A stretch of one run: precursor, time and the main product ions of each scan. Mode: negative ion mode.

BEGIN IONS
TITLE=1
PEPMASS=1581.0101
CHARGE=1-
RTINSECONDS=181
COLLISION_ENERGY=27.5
124.5485 11
125.1712 13
131.6493 12
169.7032 12
213.3405 16
236.4165 16
255.2330 100
305.2498 49
306.9331 17
480.3095 97
530.3235 61
892.2320 26
1525.6208 27
END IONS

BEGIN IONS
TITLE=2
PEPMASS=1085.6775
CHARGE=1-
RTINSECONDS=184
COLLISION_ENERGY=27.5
91.9767 3
168.0448 2
224.0702 13
242.0812 4
255.2065 3
255.2334 66
305.2122 2
305.2489 100
305.2851 3
440.0383 2
462.8087 2
480.3102 75
480.3808 3
530.3257 74
530.3891 1
778.4408 2
840.0951 2
1058.2786 2
END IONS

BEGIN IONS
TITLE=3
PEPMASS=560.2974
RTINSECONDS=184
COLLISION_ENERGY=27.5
91.9772 9
152.9976 6
170.8515 3
305.2486 100
443.9765 3
560.3015 5
END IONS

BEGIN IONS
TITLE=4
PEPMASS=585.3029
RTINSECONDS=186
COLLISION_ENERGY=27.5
89.0252 100
90.0285 12
91.9769 3
183.0174 3
226.0285 2
255.2335 7
256.2379 12
286.2646 2
329.2518 3
330.2512 5
481.3137 5
END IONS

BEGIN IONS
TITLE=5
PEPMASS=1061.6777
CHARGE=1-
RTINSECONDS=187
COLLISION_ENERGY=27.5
91.9759 1
168.0435 1
224.0700 5
242.0810 4
255.2332 50
255.2616 1
281.2487 100
480.3097 55
506.3254 40
END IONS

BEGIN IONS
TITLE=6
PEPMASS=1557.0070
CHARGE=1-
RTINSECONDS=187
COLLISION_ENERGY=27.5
131.3005 1
131.8474 1
136.2449 1
188.2432 2
224.0695 3
242.0808 4
255.2333 61
281.2487 63
300.2188 2
361.6319 2
397.8615 2
426.4577 2
480.3100 100
506.3257 43
1186.4122 3
1260.4249 3
END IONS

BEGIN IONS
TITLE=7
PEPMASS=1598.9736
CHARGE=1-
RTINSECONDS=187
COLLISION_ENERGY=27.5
112.9870 100
123.6108 12
127.2722 11
177.5555 12
255.2331 44
287.2515 15
297.3026 16
480.3091 66
534.9519 20
583.7289 19
817.3193 27
1278.3016 24
END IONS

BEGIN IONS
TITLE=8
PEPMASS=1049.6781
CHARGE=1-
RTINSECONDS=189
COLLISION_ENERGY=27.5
91.9747 29
224.0700 21
255.2339 100
480.3110 94
656.8431 11
754.8361 11
END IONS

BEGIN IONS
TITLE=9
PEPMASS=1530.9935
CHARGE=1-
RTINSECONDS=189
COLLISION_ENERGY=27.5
152.9966 1
190.3259 1
224.0701 7
242.0810 3
255.2333 87
256.2369 19
456.7164 1
480.2366 1
480.3102 100
481.3134 40
541.3334 1
1338.4911 1
END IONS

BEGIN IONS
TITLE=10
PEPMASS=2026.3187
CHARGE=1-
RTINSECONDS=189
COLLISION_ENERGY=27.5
153.6855 2
156.0738 2
163.3695 2
224.0704 4
230.0112 2
239.3446 2
239.6023 2
255.2333 49
255.2582 4
453.8391 2
472.8923 3
480.2575 2
480.3098 100
531.5223 3
651.6599 3
1478.2393 3
1563.1257 4
1786.4675 4
END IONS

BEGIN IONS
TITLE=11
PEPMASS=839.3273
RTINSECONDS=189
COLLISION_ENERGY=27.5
79.0872 47
91.9731 100
91.9786 86
200.0887 51
378.0613 52
505.2777 57
710.8677 58
END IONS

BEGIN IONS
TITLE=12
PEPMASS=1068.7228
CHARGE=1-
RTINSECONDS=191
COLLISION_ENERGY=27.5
91.9749 36
224.0702 11
252.2745 5
255.2334 76
288.2931 91
290.0298 5
425.4933 4
453.5486 5
480.3097 100
513.3690 91
END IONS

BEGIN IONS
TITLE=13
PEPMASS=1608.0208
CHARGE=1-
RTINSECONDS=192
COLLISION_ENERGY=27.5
224.0706 27
248.7287 17
255.2329 81
281.2488 63
282.2522 27
305.2486 80
306.2511 28
425.7976 21
480.3075 75
481.3132 24
506.3267 100
507.3303 28
530.3253 77
531.3319 35
741.9866 26
798.2396 19
826.6622 24
1091.8606 25
END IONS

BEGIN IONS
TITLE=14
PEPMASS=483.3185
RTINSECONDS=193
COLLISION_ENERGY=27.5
86.9904 7
91.9750 18
225.0681 7
255.2335 53
256.2367 100
257.2401 79
258.2419 61
416.4128 8
483.3189 15
END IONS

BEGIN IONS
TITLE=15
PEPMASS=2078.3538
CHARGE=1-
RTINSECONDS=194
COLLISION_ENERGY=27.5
172.0722 9
189.1666 7
232.6120 9
255.2333 45
255.4007 10
281.2482 46
308.8014 10
343.6765 9
381.3087 9
480.3104 91
506.3250 100
693.0533 12
784.6525 16
1308.2938 14
1906.5446 13
END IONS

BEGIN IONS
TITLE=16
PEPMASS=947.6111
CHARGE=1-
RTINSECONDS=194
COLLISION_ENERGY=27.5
91.9759 48
136.1596 5
196.0392 9
255.2334 100
273.9966 4
279.7725 5
390.3788 5
452.2793 58
537.1660 5
598.5134 6
639.5934 5
691.8730 5
END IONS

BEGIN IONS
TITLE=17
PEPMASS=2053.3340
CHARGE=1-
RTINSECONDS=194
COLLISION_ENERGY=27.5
142.7011 18
144.4073 21
145.7100 19
176.5142 21
219.1454 30
255.2329 79
317.1089 27
480.3094 100
1485.1582 39
END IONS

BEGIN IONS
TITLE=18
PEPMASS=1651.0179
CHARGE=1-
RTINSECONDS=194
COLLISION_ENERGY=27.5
117.6409 27
121.3753 26
163.8877 31
281.2506 49
306.1579 43
357.6298 44
506.3269 100
655.3281 44
681.7065 47
691.0859 45
738.1357 52
742.0884 49
774.7842 57
942.6118 47
1385.3925 52
1432.6882 62
END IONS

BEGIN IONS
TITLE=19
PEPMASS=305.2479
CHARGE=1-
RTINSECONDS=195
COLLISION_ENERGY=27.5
57.0355 8
58.9227 9
91.9763 21
144.9280 12
305.2482 100
END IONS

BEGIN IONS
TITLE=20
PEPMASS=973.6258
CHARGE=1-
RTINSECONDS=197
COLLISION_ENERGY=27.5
91.9737 7
196.0376 11
203.7738 2
214.0491 4
229.7618 3
255.2334 100
281.2492 6
327.3987 2
330.6604 2
347.1952 2
452.2787 53
473.8785 3
750.3708 3
END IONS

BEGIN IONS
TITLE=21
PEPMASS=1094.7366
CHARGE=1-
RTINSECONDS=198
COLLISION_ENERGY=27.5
91.9758 17
101.0310 3
138.9998 2
140.0529 2
224.0699 21
242.0794 4
281.2485 99
281.2783 5
282.2516 3
288.2924 88
506.2513 6
506.3253 100
507.3303 3
513.3692 95
553.1840 3
639.6697 3
749.5721 3
901.9268 3
END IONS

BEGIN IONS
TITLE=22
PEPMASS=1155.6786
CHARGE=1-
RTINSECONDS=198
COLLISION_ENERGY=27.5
91.9759 41
112.9871 100
165.9626 3
281.2475 17
352.8983 4
449.6990 4
465.1767 4
506.3281 18
507.1694 4
510.7861 4
END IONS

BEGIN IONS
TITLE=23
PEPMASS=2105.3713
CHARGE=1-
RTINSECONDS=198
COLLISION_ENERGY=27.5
146.5303 2
157.4336 3
170.2526 3
173.1203 3
224.0693 4
255.2330 14
281.2486 63
282.2513 6
298.3297 4
480.3108 28
496.0857 4
506.3250 100
507.3283 15
761.7879 4
848.0211 5
983.4534 5
END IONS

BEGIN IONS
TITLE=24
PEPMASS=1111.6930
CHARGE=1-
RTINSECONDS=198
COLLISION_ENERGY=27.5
91.9755 57
104.9008 17
116.9614 17
281.2484 100
282.2516 41
305.2484 78
306.2520 56
379.4161 21
480.1763 22
490.9740 21
506.3240 55
507.3283 48
530.3259 69
531.3320 43
842.7120 25
END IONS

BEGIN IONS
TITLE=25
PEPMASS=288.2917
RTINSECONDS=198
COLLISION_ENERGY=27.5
52.9484 3
64.0482 3
91.9739 4
125.8409 3
195.0781 3
257.7447 4
288.2926 100
END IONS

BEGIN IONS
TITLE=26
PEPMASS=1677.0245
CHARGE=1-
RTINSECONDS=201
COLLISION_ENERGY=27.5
115.6982 16
122.1691 15
125.2202 17
152.5543 16
241.6317 21
281.2495 57
506.3260 100
576.9500 28
711.7917 33
1053.5712 34
END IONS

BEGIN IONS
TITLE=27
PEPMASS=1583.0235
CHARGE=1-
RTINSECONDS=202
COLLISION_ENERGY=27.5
117.6832 11
255.2324 24
281.2483 80
378.1589 19
480.3078 45
506.3220 100
531.8204 16
735.9315 20
748.4223 18
833.4772 18
1054.1671 22
1233.2400 20
1457.8704 24
1528.4675 22
END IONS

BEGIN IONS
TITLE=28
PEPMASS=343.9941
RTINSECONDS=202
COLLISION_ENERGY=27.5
60.9287 10
66.9393 10
91.9774 15
103.9215 15
114.9483 10
171.9682 14
221.8423 12
227.9839 16
256.0151 43
263.9783 12
280.7310 12
300.0044 100
343.9954 75
END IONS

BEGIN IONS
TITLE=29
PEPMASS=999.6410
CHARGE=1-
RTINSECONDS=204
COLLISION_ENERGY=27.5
91.9746 9
196.0390 9
229.1572 3
281.2175 5
281.2487 100
478.2936 49
602.6724 3
736.6550 3
END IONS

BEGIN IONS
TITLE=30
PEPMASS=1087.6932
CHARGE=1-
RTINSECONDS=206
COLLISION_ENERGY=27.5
91.9736 7
91.9784 4
117.1036 3
120.8931 3
184.7996 3
224.0699 7
242.0818 5
281.2487 100
428.7461 4
506.3259 93
618.2938 4
776.6281 4
1004.7868 4
END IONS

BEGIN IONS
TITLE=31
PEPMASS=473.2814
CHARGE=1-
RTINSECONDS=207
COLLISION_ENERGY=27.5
68.9408 3
91.9733 6
91.9780 5
105.0776 3
181.8454 3
220.1247 4
328.2374 4
361.3726 4
473.2830 100
END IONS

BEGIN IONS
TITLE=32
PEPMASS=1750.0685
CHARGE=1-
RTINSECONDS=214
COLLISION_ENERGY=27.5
126.5902 42
251.8842 56
264.1145 59
1017.9152 100
1179.5920 96
END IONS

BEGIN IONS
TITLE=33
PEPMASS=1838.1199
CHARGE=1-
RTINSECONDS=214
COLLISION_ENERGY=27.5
160.6107 54
165.2686 53
172.9781 54
174.0922 56
198.2203 56
289.5075 79
338.3417 73
574.2270 78
757.1025 100
968.2334 86
1420.5742 93
END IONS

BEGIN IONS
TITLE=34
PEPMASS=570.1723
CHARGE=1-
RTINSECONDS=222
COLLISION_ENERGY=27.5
91.9744 19
153.1346 6
341.2529 8
359.2114 6
448.9160 7
498.1512 9
511.1584 100
525.1779 12
526.1814 38
565.3971 7
570.1765 19
END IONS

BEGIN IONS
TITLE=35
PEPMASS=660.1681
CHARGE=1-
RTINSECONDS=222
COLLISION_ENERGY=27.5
65.9311 2
66.9067 2
66.9098 5
67.0038 2
77.9869 2
91.9719 3
91.9774 4
498.1534 5
511.1587 26
526.1830 30
540.1620 6
570.1726 43
602.0649 3
602.1627 100
END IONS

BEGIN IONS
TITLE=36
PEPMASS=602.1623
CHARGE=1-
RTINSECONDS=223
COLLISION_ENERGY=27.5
91.9744 100
414.3129 20
502.1542 20
516.6016 18
526.1815 29
602.1624 46
END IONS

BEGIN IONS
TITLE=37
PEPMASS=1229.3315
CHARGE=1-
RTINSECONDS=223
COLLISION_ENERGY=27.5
91.9734 7
91.9780 8
225.2253 6
400.7073 6
499.8353 7
512.1664 39
527.1907 100
553.1722 9
597.1605 13
615.1711 64
END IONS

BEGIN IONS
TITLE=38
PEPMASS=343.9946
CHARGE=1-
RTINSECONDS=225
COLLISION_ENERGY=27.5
51.9714 6
72.8975 7
91.9724 18
91.9783 15
103.9214 24
158.9638 16
221.2021 8
227.9847 17
245.9948 12
254.0118 11
256.0155 54
274.0269 10
300.0051 100
343.9948 48
END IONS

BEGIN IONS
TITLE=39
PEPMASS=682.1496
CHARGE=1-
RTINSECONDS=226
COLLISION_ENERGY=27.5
91.9761 46
99.0718 15
205.8068 14
332.2038 17
525.1781 19
563.4434 14
624.1452 100
END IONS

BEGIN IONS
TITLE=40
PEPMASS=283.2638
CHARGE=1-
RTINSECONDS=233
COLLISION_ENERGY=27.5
91.9758 2
283.2643 100
END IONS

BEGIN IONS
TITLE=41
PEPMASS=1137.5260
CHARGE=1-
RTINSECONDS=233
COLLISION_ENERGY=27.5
91.9751 55
138.8380 19
154.9283 23
157.1684 20
228.1059 21
260.0164 21
283.2653 46
312.8567 24
313.7513 22
378.0614 21
495.1230 23
598.3767 25
602.1639 100
648.9166 22
834.4669 25
END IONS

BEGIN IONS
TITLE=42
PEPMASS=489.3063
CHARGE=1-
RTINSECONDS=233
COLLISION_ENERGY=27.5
56.0017 7
66.0190 7
81.0823 8
91.9725 12
91.9776 16
96.9345 7
202.2371 8
215.9595 9
283.1099 100
295.2646 13
486.5886 10
END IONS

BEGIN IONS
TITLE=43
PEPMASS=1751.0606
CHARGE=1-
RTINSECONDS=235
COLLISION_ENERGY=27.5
127.6964 44
139.9783 54
161.7108 45
193.0705 49
194.0678 52
210.8817 57
248.6264 56
253.2897 63
283.2643 100
299.0620 67
309.6631 63
357.2941 68
431.9811 62
441.0179 66
456.4898 65
481.2839 59
1231.3896 89
1615.9370 95
END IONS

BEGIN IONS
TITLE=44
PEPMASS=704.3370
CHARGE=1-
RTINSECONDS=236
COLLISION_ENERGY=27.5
51.9695 30
53.9614 29
91.9763 100
110.9074 33
112.9870 73
127.0050 40
238.2750 34
344.9841 36
372.2883 37
530.2435 37
601.7809 35
END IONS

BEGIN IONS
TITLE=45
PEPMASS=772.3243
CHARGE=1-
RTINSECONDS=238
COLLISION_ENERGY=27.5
60.0647 17
76.1107 18
91.9733 100
91.9794 46
144.9171 20
149.1487 23
450.4167 23
484.1772 26
634.4880 25
764.8502 26
END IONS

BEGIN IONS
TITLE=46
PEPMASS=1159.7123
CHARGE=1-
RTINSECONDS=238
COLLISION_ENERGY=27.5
91.9734 9
112.9871 100
123.0720 2
224.0685 2
283.2645 19
508.3414 18
END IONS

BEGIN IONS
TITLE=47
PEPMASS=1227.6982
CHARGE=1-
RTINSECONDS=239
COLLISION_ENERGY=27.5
89.1128 5
91.9750 41
112.9871 100
125.8475 5
180.9742 9
318.0202 6
336.0739 6
347.6851 7
427.7519 7
461.3575 7
589.5883 6
678.5197 7
874.3876 8
902.8032 7
1060.1984 7
END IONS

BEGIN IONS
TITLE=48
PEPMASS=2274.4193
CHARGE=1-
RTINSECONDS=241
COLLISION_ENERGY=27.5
157.1497 12
163.4664 11
185.2083 13
283.2636 35
422.3870 19
432.5025 20
508.3425 100
691.4456 18
779.1913 21
1013.5379 21
1210.8505 28
1429.3887 20
END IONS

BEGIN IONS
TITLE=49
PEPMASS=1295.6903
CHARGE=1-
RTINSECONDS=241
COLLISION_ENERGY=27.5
91.9744 100
112.9872 79
148.8900 18
300.7467 22
1076.6055 22
END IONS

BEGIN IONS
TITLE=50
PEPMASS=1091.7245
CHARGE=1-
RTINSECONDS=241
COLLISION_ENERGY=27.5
91.9744 5
168.0445 1
224.0702 8
242.0804 2
283.2643 97
508.3410 100
END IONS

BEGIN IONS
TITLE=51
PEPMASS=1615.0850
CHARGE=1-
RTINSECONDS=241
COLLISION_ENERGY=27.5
224.0696 5
283.2644 68
508.3410 100
568.3627 1
END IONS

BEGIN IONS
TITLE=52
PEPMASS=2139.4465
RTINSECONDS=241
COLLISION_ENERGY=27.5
224.0695 3
242.0800 1
283.2643 52
283.2877 1
284.2678 5
508.3407 100
509.3449 13
568.3620 2
END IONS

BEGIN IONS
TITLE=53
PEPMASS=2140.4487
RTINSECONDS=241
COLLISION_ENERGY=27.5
224.0697 5
242.0805 1
243.7573 1
283.2321 2
283.2643 64
284.2679 15
508.2321 1
508.3412 100
509.2693 1
509.3444 37
510.3477 4
568.3594 2
881.9448 1
1569.6105 1
2019.0378 2
END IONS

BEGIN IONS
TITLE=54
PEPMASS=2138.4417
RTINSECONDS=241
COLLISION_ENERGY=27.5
192.9111 1
224.0701 2
245.8035 1
283.2643 52
508.3409 100
568.3703 3
597.0566 2
686.0957 2
1470.7595 2
1820.8889 2
END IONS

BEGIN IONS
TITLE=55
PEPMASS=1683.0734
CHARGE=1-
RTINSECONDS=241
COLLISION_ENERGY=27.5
119.2188 7
123.8057 6
144.7242 7
204.2285 8
217.3304 8
217.9311 8
283.2636 48
319.1308 11
508.3412 100
676.3831 11
829.3883 12
840.3995 12
1049.5060 15
1083.0331 13
END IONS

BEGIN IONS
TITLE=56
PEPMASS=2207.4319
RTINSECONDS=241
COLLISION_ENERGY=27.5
195.1358 4
224.0701 5
283.2641 53
284.2674 7
302.2023 5
384.6709 5
419.2652 4
508.3412 100
509.3461 14
END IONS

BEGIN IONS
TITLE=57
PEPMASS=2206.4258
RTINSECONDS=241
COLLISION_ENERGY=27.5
162.1519 7
215.0285 9
246.3940 8
252.8779 8
283.2640 38
433.7484 10
508.3401 100
951.7882 12
958.6994 13
1062.7922 15
1740.1792 13
END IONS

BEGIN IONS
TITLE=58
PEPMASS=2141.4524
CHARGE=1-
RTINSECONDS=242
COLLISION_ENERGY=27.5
152.2796 2
174.1826 2
217.3297 2
224.0700 7
283.2328 3
283.2643 70
284.2681 27
285.2720 4
358.8500 2
508.3409 100
509.3444 53
510.3451 14
753.2186 3
END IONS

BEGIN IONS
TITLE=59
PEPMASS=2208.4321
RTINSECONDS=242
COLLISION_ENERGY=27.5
283.2646 65
284.2682 13
347.0125 7
398.5614 6
487.9218 7
508.3412 100
509.3454 35
569.0050 7
851.0699 9
961.4086 8
1859.3801 10
2119.0168 8
END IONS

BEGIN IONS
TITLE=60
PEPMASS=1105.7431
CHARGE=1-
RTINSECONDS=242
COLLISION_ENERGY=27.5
89.9090 10
91.9739 53
108.8469 9
219.1383 11
283.2642 76
508.3408 100
637.8676 11
849.8126 12
END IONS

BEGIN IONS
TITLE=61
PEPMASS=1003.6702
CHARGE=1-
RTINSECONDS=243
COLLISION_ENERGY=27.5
91.9761 4
127.0861 1
196.0392 7
214.0488 2
273.8421 1
283.2643 100
369.9809 1
411.8449 1
480.3096 45
480.3795 1
539.8904 1
END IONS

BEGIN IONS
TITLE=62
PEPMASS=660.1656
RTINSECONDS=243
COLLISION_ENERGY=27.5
59.9456 15
82.0535 16
91.9729 73
91.9791 33
160.1613 16
444.9350 22
462.3448 19
517.2372 18
570.1753 22
602.1642 100
END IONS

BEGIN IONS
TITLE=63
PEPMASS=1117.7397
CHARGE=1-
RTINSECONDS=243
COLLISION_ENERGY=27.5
78.8883 6
91.9772 30
198.8078 6
223.0362 6
224.0707 14
226.2489 7
283.2642 100
291.2219 7
309.2802 100
455.8696 7
508.3401 98
534.3569 96
631.4622 8
647.3185 7
930.7892 7
END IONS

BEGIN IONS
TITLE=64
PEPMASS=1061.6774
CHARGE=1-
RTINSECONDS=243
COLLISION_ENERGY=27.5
84.0208 5
91.9752 10
119.9500 6
265.1454 6
283.2645 100
292.8795 5
296.0894 6
538.3158 65
547.5309 7
END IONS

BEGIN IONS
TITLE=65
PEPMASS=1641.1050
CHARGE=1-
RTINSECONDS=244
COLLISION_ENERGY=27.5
119.5694 16
120.6405 15
151.1982 22
177.1832 21
184.2645 22
212.4800 24
215.6509 20
224.0905 22
252.7926 25
283.2648 99
284.2674 30
309.2794 43
508.3411 100
509.3425 38
529.0087 31
534.3591 39
702.5086 31
END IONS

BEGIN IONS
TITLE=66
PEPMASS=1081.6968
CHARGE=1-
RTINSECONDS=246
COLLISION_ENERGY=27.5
80.2839 14
93.5362 12
283.2644 85
399.5902 13
508.3431 100
END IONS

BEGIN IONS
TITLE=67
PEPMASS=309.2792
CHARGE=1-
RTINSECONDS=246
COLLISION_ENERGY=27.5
91.9737 97
309.2784 100
END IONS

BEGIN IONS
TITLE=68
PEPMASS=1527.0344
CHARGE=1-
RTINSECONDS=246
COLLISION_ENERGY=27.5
118.0206 7
165.0056 7
189.5080 8
283.2649 100
343.9967 11
397.0248 9
480.3093 68
702.6130 8
869.0309 9
END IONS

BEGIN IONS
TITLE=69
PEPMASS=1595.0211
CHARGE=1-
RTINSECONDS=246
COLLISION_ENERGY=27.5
136.7565 8
162.2473 8
196.0383 9
206.1922 8
254.9185 9
283.2649 85
293.9713 11
374.6219 11
399.4553 11
480.3097 100
747.0725 15
910.2801 13
END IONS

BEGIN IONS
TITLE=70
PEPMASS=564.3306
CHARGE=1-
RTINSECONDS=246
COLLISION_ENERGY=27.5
55.0137 4
83.9180 4
91.9748 15
152.9971 7
157.9880 4
266.7803 5
279.2329 18
309.2802 100
564.3295 13
END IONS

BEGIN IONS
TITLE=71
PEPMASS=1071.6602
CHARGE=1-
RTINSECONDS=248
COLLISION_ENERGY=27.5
91.9750 36
196.0389 9
283.2644 74
309.8820 7
415.4736 8
480.3105 100
589.0763 8
END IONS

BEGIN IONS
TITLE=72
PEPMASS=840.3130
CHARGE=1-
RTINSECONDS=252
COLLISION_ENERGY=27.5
91.9720 56
91.9781 91
112.9869 100
130.9919 36
221.9558 34
583.7285 41
END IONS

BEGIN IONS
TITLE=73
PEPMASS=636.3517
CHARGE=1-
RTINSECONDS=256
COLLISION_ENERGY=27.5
57.0606 47
91.9738 100
91.9787 67
112.9872 96
168.0871 65
179.1326 54
291.8609 73
551.8544 60
END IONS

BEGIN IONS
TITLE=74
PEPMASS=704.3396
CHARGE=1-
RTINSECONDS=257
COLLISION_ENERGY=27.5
73.0167 32
91.9750 100
124.0933 37
124.8624 38
149.9151 48
218.7660 39
431.0549 41
468.3016 44
632.2979 52
END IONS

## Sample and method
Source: Mus musculus
Instrument: Thermo Q Exactive Orbitrap
Study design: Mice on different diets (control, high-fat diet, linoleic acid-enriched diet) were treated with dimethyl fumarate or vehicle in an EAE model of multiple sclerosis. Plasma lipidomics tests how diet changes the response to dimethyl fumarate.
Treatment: dimethyl fumarate
Medium: linoleic acid-enriched diet
Material: blood plasma
Sample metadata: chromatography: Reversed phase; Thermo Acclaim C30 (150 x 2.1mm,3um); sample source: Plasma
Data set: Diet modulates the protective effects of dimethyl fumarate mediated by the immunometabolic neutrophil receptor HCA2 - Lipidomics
